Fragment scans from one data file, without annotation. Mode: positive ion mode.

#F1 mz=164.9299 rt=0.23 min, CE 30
62.9824:27 164.9295:100

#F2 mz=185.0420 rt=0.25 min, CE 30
53.9912:1 185.0422:100

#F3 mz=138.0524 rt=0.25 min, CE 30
70.0657:1 72.0817:1 119.8410:1 132.0693:1 138.0525:100

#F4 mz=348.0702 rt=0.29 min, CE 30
97.0289:6 136.0617:100 348.0699:14

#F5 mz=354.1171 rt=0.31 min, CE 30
354.1178:100

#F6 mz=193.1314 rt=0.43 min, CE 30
60.0564:3 70.0660:100 86.0971:12 116.0714:3 156.1136:3 158.0925:5 175.1190:24 193.1326:2

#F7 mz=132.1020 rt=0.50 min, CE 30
86.0972:100 132.1021:3

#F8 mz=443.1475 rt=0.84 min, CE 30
233.0686:100

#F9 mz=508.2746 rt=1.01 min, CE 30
70.0660:1 72.0817:2 138.0527:3 150.0528:1 195.0741:1 239.1002:1 239.1371:4 310.1374:1 336.1895:10 375.2376:7 391.2318:3 393.2110:7 419.2284:4 437.2377:31 464.2479:3 508.2749:100

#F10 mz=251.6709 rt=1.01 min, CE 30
69.0707:12 70.0658:6 74.0607:4 86.0970:100 87.1003:2 175.1189:4 232.1406:3 241.1292:6

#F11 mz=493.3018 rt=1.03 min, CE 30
70.0660:100 263.1392:61

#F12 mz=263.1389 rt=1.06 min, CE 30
70.0657:100 263.1382:18

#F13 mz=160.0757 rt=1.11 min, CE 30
160.0753:100

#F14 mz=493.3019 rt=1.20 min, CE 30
70.0660:100 72.0817:2 183.1497:3 229.1550:99

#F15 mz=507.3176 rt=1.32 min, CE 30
70.0660:100 116.0710:11 120.0811:11 263.1389:78

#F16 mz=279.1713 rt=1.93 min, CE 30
86.0976:100 120.0817:11 166.0872:11 279.1718:8

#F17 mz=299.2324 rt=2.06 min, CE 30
70.0655:3 84.0810:15 126.0908:7 136.0750:4 138.0542:5 138.0905:2 140.1426:100 154.0854:21 164.0697:6 182.0801:11 253.1530:6 299.2311:55

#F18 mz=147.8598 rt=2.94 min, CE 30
75.1097:42 92.0090:100 102.9055:49

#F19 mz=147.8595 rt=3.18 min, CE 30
55.0587:76 69.0106:82 75.9660:100

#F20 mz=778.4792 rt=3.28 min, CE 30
260.1646:100

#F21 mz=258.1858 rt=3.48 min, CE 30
159.0677:3 172.0749:2 258.1849:100

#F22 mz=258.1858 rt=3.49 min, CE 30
159.0680:3 172.0756:2 258.1854:100

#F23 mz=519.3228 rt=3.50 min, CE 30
260.1648:100

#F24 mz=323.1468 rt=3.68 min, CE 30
323.1469:100

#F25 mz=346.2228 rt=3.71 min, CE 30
88.9784:22 93.1078:21 107.0865:20 181.1224:27 269.1402:100 279.7568:23 336.2039:26 346.2234:39

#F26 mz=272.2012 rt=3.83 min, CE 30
159.0681:4 172.0758:2 272.2009:100

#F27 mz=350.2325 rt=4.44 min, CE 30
60.0124:4 64.9879:5 71.9640:5 77.9923:5 140.9984:5 144.1513:6 174.0256:5 213.9217:5 287.1463:6 350.2321:100

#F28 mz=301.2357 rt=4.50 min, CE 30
159.0671:1 160.0706:1 173.0780:1 301.2346:100

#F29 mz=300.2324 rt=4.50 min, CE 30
159.0681:3 172.0756:1 300.2326:100

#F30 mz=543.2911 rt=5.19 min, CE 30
83.0010:1 177.2035:1 262.2921:1 265.8369:1 274.8115:1 485.3047:1 543.2924:100

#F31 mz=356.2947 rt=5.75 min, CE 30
159.0683:2 172.0758:1 356.2950:100

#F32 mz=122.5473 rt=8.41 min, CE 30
56.9657:25 70.0133:17 79.0185:100 88.0237:54 97.0289:2

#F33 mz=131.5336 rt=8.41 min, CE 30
78.9995:5 88.0050:100 97.0102:64 100.0149:3 106.0153:3 111.0207:4 115.9645:16 116.9724:5
